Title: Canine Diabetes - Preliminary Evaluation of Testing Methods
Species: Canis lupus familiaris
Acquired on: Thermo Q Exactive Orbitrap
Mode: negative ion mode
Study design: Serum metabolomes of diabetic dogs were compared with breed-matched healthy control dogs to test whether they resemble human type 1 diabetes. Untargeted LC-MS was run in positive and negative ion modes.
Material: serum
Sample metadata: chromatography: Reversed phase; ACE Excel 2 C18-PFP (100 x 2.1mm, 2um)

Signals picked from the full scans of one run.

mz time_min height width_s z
116.0465 0.78 3.4e5 2 -
216.9539 0.78 2.1e5 1 -
258.0564 0.78 1.9e5 2 -
489.1505 0.78 1.4e5 1 -
365.0724 0.78 1.3e5 2 -
198.8084 0.78 1.1e5 2 -
190.0721 0.78 1.1e5 1 -
154.0202 0.78 1.0e5 2 -
347.1023 0.78 9.1e4 1 -
307.1148 0.78 6.4e5 3 1
349.1838 0.78 6.0e5 2 1
172.0729 0.78 4.0e5 2 -
218.0779 0.78 3.7e5 2 -
371.1655 0.78 3.3e5 2 -
346.0903 0.78 2.6e5 2 -
429.1248 0.78 2.3e5 1 -
294.0175 0.78 1.2e5 2 -
248.0211 0.78 1.2e5 2 -
349.9616 0.78 1.0e5 2 -
194.0491 0.78 9.7e4 2 -
300.0873 0.78 8.3e4 1 -
339.1338 0.78 7.5e4 1 -
286.0660 0.79 5.9e5 2 -
71.0131 0.79 3.7e5 3 -
280.1037 0.79 2.6e5 3 -
332.1081 0.79 1.5e5 1 -
344.0238 0.79 1.3e5 1 -
221.9509 0.79 1.2e5 2 -
129.0672 0.79 8.0e4 1 -
250.9467 0.79 7.9e4 1 -
212.0233 0.79 7.4e4 3 -
310.1255 0.79 2.0e5 2 -
333.0591 0.79 1.8e5 3 -
313.0232 0.79 1.5e5 1 -
78.9854 0.79 1.5e5 2 -
294.0366 0.79 1.3e5 2 -
120.0127 0.79 1.2e5 2 -
204.9052 0.79 1.0e5 3 -
283.9872 0.79 1.0e5 2 -
269.0151 0.79 9.6e4 2 -
196.8424 0.79 9.3e4 1 -
294.0000 0.79 8.3e4 2 -
299.0614 0.79 7.8e4 2 -
271.0671 0.79 6.2e5 2 -
164.8360 0.79 5.7e5 3 -
154.9189 0.79 3.2e5 8 -
247.0070 0.79 3.1e5 3 -
193.8155 0.79 2.4e5 2 -
253.0494 0.79 1.3e5 2 -
272.0666 0.79 1.1e5 1 -
242.0433 0.79 1.0e5 2 -
203.0178 0.79 9.6e4 3 -
198.8399 0.79 7.7e4 1 -
196.0284 0.80 2.3e5 3 -
293.0741 0.80 2.1e5 1 -
134.0128 0.80 1.7e5 1 -
260.1253 0.80 1.5e5 2 -
332.1320 0.80 1.3e5 2 -
154.9281 0.80 1.2e5 6 -
158.8467 0.80 1.1e5 2 -
260.0884 0.80 9.6e4 2 -
397.1098 0.80 9.6e4 2 -
238.9608 0.80 9.1e4 2 -
196.8110 0.80 9.1e4 2 -
258.9235 0.80 8.8e4 2 -
324.0940 0.80 7.9e4 1 -
148.9437 0.80 5.8e5 5 -
431.1040 0.80 1.3e5 2 -
272.9537 0.80 1.1e5 2 -
283.1047 0.80 1.0e5 2 -
202.9693 0.80 8.1e4 2 -
236.9619 0.80 7.6e4 1 -
213.9849 0.80 7.5e4 2 -
188.0315 0.80 3.8e5 2 -
166.0285 0.80 3.2e5 2 -
89.0093 0.80 1.8e5 4 -
250.9717 0.80 1.2e5 2 -
351.0571 0.80 9.8e4 1 -
197.0129 0.80 9.8e4 3 -
468.1363 0.80 8.1e4 2 -
194.0101 0.80 7.7e4 2 -
310.0922 0.81 2.1e5 1 -
119.9471 0.81 1.4e5 2 -
485.1295 0.81 1.2e5 2 -
243.0176 0.81 9.4e4 2 -
202.0832 0.81 9.4e4 2 -
355.0880 0.81 9.1e4 5 -
312.0896 0.81 8.7e4 1 -
598.2683 0.81 8.2e4 1 -
585.2143 0.81 7.6e4 1 -
97.0040 0.81 6.1e5 5 -
102.0557 0.81 2.3e5 3 -
156.0295 0.81 2.1e5 2 -
214.0388 0.81 1.9e5 3 -
155.0214 0.81 1.6e5 2 -
74.9612 0.81 1.6e5 5 -
216.9924 0.81 1.2e5 2 -
702.2935 0.81 1.1e5 1 -
368.0511 0.81 1.0e5 2 -
255.0140 0.81 7.6e4 2 -
307.0847 0.81 7.5e4 1 -
140.0100 0.81 3.1e5 2 -
296.0617 0.81 1.9e5 2 -
112.0153 0.81 1.6e5 3 -
544.2506 0.81 7.4e4 1 -
148.0252 0.81 9.3e4 5 -
189.0880 0.82 4.5e5 3 -
130.0227 0.82 1.5e5 4 -
132.9464 0.82 9.4e4 5 -
328.1069 0.82 7.9e4 1 -
205.0354 0.82 1.2e5 2 -
136.8629 0.82 1.2e5 7 -
220.0230 0.82 1.2e5 2 -
310.0777 0.82 1.0e5 2 -
140.9127 0.82 7.7e4 2 -
387.0408 0.82 7.5e4 2 -
168.0336 0.82 4.8e5 2 -
184.0745 0.82 3.4e5 2 -
218.0250 0.82 3.1e5 2 -
236.0772 0.82 1.4e5 3 -
186.0714 0.82 1.3e5 2 -
228.0645 0.82 1.3e5 2 -
178.0399 0.82 8.7e4 1 -
297.0462 0.83 6.1e5 2 1
84.9507 0.83 3.5e5 3 -
194.1033 0.83 2.7e5 2 -
300.0393 0.83 2.6e5 3 -
112.9990 0.83 2.4e5 23 -
149.0092 0.83 2.4e5 5 -
163.0614 0.83 2.4e5 3 -
228.0547 0.83 2.3e5 2 -
272.0445 0.83 2.3e5 2 -
162.9774 0.83 9.8e4 2 -
319.0284 0.83 9.1e4 2 -
175.0721 0.83 1.9e5 3 -
344.1019 0.83 2.2e5 2 -
152.9864 0.83 2.2e5 3 -
253.0197 0.83 1.7e5 3 -
338.0776 0.83 1.4e5 2 -
176.0200 0.83 1.3e5 3 -
369.0672 0.83 1.2e5 6 -
115.0401 0.83 1.0e5 5 -
137.9864 0.83 9.1e4 4 -
216.0101 0.84 4.9e5 2 -
157.0118 0.84 4.8e5 2 -
114.0196 0.84 3.9e5 4 -
237.9923 0.84 3.7e5 2 -
273.1205 0.84 3.3e5 2 -
235.0094 0.84 3.0e5 3 -
248.0216 0.84 1.7e5 2 -
218.0071 0.84 1.7e5 2 -
131.0099 0.84 1.3e5 3 -
270.0291 0.84 1.0e5 2 -
286.9550 0.84 9.7e4 3 -
210.0079 0.84 9.0e4 2 -
189.9889 0.84 7.6e4 2 -
253.0569 0.84 3.9e5 3 1
132.0667 0.84 3.8e5 3 -
318.9918 0.84 2.7e5 3 1
178.8842 0.84 2.1e5 8 -
201.9683 0.84 1.8e5 26 -
239.9892 0.84 1.2e5 2 -
292.0111 0.84 1.2e5 2 -
304.9818 0.84 1.1e5 4 -
78.9852 0.84 9.9e4 1 -
180.8811 0.84 8.4e4 6 -
261.0421 0.85 3.0e5 3 -
203.0672 0.85 2.7e5 3 1
88.9653 0.85 1.9e5 11 -
249.9568 0.85 1.0e5 3 -
222.0619 0.85 9.7e4 3 -
89.0751 0.85 9.2e4 3 -
329.0726 0.85 9.0e4 3 -
252.9068 0.85 8.3e4 5 -
235.0384 0.85 8.2e4 2 -
72.9925 0.85 6.5e5 18 -
164.9272 0.85 4.5e5 7 -
130.0147 0.85 1.8e5 11 -
150.0487 0.85 1.7e5 3 -
275.0536 0.85 1.6e5 3 -
296.0985 0.85 1.1e5 3 -
88.8992 0.85 9.0e4 2 -
239.0411 0.85 8.6e4 3 -
239.0771 0.85 2.0e5 2 -
166.9245 0.85 1.5e5 7 -
340.9738 0.85 1.4e5 3 -
182.0495 0.85 1.2e5 2 -
263.9811 0.85 1.1e5 3 -
100.0400 0.85 8.6e4 3 -
368.0879 0.85 8.3e4 2 -
128.0466 0.85 8.1e4 2 -
290.9672 0.85 7.3e4 3 -
211.0281 0.86 3.3e5 3 1
204.0987 0.86 1.8e5 2 -
158.0458 0.86 1.4e5 3 -
259.9859 0.86 8.4e4 3 -
118.9873 0.86 8.1e4 21 -
334.9568 0.86 8.0e4 3 -
236.9708 0.86 7.6e4 1 -
114.0560 0.86 2.6e5 3 -
127.0149 0.86 1.9e5 3 -
271.0086 0.86 1.4e5 2 -
181.0716 0.86 1.1e5 3 -
148.9547 0.86 1.7e5 4 -
171.0426 0.86 1.3e5 3 -
132.9673 0.86 1.1e5 3 -
143.0462 0.86 9.4e4 3 -
136.9323 0.86 7.9e4 7 -
231.9552 0.86 7.9e4 4 -
219.0985 0.86 7.4e4 2 -
323.0730 0.87 4.8e5 2 1
182.0129 0.87 3.5e5 2 -
233.0777 0.87 3.5e5 3 1
377.0854 0.87 3.3e5 3 1
258.9237 0.87 9.3e4 5 -
255.0348 0.87 7.5e4 2 -
233.0253 0.87 2.0e5 2 -
317.0391 0.87 1.3e5 2 -
208.9169 0.87 1.2e5 6 -
142.9959 0.87 1.1e5 3 -
341.1082 0.87 8.2e4 3 -
235.0220 0.87 7.8e4 2 -
312.9425 0.87 3.4e5 7 -
431.1040 0.87 3.3e5 3 1
127.0514 0.87 3.1e5 3 -
387.1143 0.87 3.0e5 3 1
159.0774 0.87 2.6e5 2 -
111.0198 0.87 1.3e5 3 -
83.0133 0.87 8.1e4 21 -
243.0535 0.87 7.8e4 2 -
287.0520 0.88 3.4e5 3 1
276.0658 0.88 1.9e5 2 1
146.0096 0.88 1.6e5 4 -
204.9796 0.88 8.1e4 5 -
216.9918 0.88 1.1e5 2 -
159.0411 0.89 1.5e5 4 -
177.0040 0.89 1.2e5 3 -
173.0022 0.89 8.5e4 2 -
88.0401 0.90 6.3e5 2 -
181.0618 0.90 6.1e5 2 1
198.0496 0.90 2.7e5 2 -
150.0235 0.90 1.8e5 3 -
91.0587 0.90 1.3e5 2 -
201.0683 0.90 8.4e4 2 -
242.0396 0.90 8.1e4 2 -
133.0811 0.90 4.7e5 2 -
160.0615 0.90 3.5e5 2 1
364.0995 0.90 2.1e5 3 -
166.0388 0.90 2.0e5 2 -
197.8079 0.90 1.7e5 2 -
296.0860 0.90 1.3e5 2 -
195.8110 0.90 1.2e5 2 -
92.9276 0.90 2.0e5 2 -
134.0282 0.90 1.5e5 2 -
386.0811 0.90 1.0e5 2 -
186.9554 0.90 7.5e4 3 -
232.9746 0.91 1.4e5 5 -
372.0716 0.91 8.1e4 3 -
190.0185 0.91 8.3e4 3 -
141.0670 0.91 2.8e5 2 -
380.0834 0.91 1.5e5 3 -
418.9027 0.91 1.3e5 6 -
158.8468 0.91 8.0e4 2 -
145.0982 0.92 2.3e5 3 -
224.0806 0.92 2.0e5 3 -
256.0916 0.92 1.9e5 3 -
246.0626 0.92 1.6e5 2 -
132.9951 0.92 1.3e5 6 -
300.0813 0.92 1.1e5 2 -
243.0275 0.92 9.5e4 2 -
194.9274 0.92 8.4e4 5 -
112.0152 0.92 7.7e4 3 -
223.0239 0.92 6.7e5 2 1
148.0287 0.92 3.1e5 2 -
278.0994 0.92 2.2e5 3 1
152.9785 0.92 1.4e5 17 -
130.9986 0.92 1.3e5 3 -
178.9775 0.92 8.8e4 2 -
156.0414 0.92 7.6e4 2 -
112.0516 0.92 5.2e5 2 -
138.0561 0.92 4.4e5 3 1
291.0581 0.92 1.9e5 2 -
290.0879 0.92 1.5e5 4 -
214.9804 0.92 7.7e4 3 -
189.0882 0.93 8.7e4 2 -
170.9912 0.93 8.7e4 3 -
264.0620 0.94 8.4e4 3 -
208.9858 0.94 5.3e5 2 1
264.1087 0.94 3.5e5 2 1
126.0310 0.94 1.9e5 3 -
349.2092 0.94 1.1e5 2 -
177.0626 0.94 9.2e4 2 -
501.1940 0.94 3.5e5 2 1
357.1796 0.94 8.1e4 2 -
468.0310 0.94 7.9e4 3 -
258.0643 0.95 4.1e5 3 1
348.0594 0.95 2.0e5 3 1
274.0907 0.95 1.6e5 3 -
367.2084 0.95 7.8e4 2 -
452.0662 0.95 7.7e4 3 -
142.9986 0.95 2.1e5 3 -
99.0086 0.95 1.9e5 4 -
175.0246 0.95 1.0e5 3 -
293.0517 0.95 8.4e4 2 -
281.0149 0.95 6.6e5 3 1
362.0704 0.95 2.0e5 3 1
368.0836 0.95 1.4e5 3 -
263.0043 0.95 1.3e5 2 -
247.0630 0.95 8.3e4 3 -
417.1186 0.95 8.0e4 2 -
219.0145 0.95 7.6e4 3 -
311.0621 0.96 1.5e5 2 -
111.0088 0.96 9.1e4 3 -
327.1230 0.96 9.0e4 2 -
334.1983 0.96 4.7e5 2 1
280.1399 0.96 1.3e5 2 -
277.9952 0.96 1.1e5 3 -
125.0357 0.96 9.1e4 3 -
211.0666 0.96 2.1e5 2 -
194.0491 0.97 3.8e5 2 -
347.1935 0.97 1.6e5 2 1
369.1753 0.97 1.2e5 2 1
174.0901 0.97 8.9e4 3 -
285.0703 0.97 3.5e5 3 -
231.0516 0.97 3.2e5 3 1
263.0883 0.97 1.9e5 3 1
303.0509 0.97 1.6e5 3 -
161.0091 0.97 1.4e5 5 -
217.0827 0.97 1.4e5 3 -
229.0828 0.97 1.1e5 2 -
89.0748 0.97 1.1e5 1 -
171.0774 0.97 9.1e4 2 -
102.0194 0.97 4.8e5 3 -
307.0534 0.97 2.4e5 2 -
217.0462 0.97 1.7e5 3 1
88.8992 0.97 8.7e4 2 -
151.0071 0.97 8.1e4 4 -
176.9936 0.97 7.6e4 4 -
188.0022 0.98 2.4e5 2 -
231.0122 0.98 1.1e5 4 -
141.0670 0.98 2.4e5 3 -
253.0343 0.98 1.4e5 2 -
188.0675 0.99 2.3e5 2 -
278.0627 0.99 1.8e5 3 -
182.0569 0.99 1.8e5 5 -
145.0618 0.99 1.8e5 3 -
280.1037 0.99 2.5e5 3 1
370.0988 0.99 1.2e5 3 -
266.9791 0.99 9.0e4 2 -
235.0094 0.99 7.9e4 5 -
124.0075 0.99 1.7e5 3 -
187.0224 1.00 1.6e5 4 -
155.8742 1.00 1.0e5 5 -
100.9879 1.00 1.5e5 15 -
231.9781 1.00 7.4e4 7 -
201.1356 1.01 4.9e5 3 1
135.9710 1.01 1.0e5 3 -
183.0046 1.01 8.5e4 2 -
205.0352 1.01 8.0e4 3 -
210.0884 1.01 7.4e4 2 -
118.0509 1.01 4.7e5 2 1
201.0264 1.01 3.3e5 2 -
195.8109 1.01 2.9e5 5 -
115.0148 1.01 2.5e5 3 -
158.0206 1.01 2.3e5 2 -
291.0217 1.01 2.3e5 2 -
188.0928 1.02 2.8e5 2 1
178.0639 1.02 1.2e5 2 -
198.9363 1.02 1.3e5 12 -
232.0824 1.02 8.8e4 2 -
112.0404 1.02 7.5e4 5 -
256.9906 1.03 3.4e5 3 1
190.0720 1.03 3.1e5 2 1
89.0098 1.03 1.9e5 16 -
164.9474 1.03 1.6e5 13 -
239.0771 1.03 1.2e5 2 -
88.9654 1.04 2.0e5 10 -
227.1148 1.04 9.3e4 2 -
197.8079 1.04 3.4e5 5 -
126.0197 1.05 5.6e5 3 1
199.8050 1.05 1.6e5 5 -
256.0073 1.05 1.0e5 3 -
234.0254 1.05 1.8e5 3 1
275.9815 1.05 8.6e4 4 -
244.9915 1.05 8.3e4 3 -
115.0036 1.05 2.1e5 3 -
298.9168 1.05 1.9e5 4 1
146.9386 1.05 1.8e5 8 -
187.1088 1.05 1.3e5 2 -
212.0174 1.05 8.8e4 3 -
89.0755 1.05 7.9e4 2 -
260.0884 1.06 1.1e5 3 -
257.8191 1.06 8.4e4 3 -
190.9284 1.07 2.6e5 8 -
255.8221 1.07 9.8e4 2 -
163.0248 1.07 4.7e5 3 1
152.9960 1.07 1.9e5 2 -
222.0076 1.07 1.4e5 4 -
293.0812 1.08 2.9e5 3 -
178.0541 1.08 8.3e4 2 -
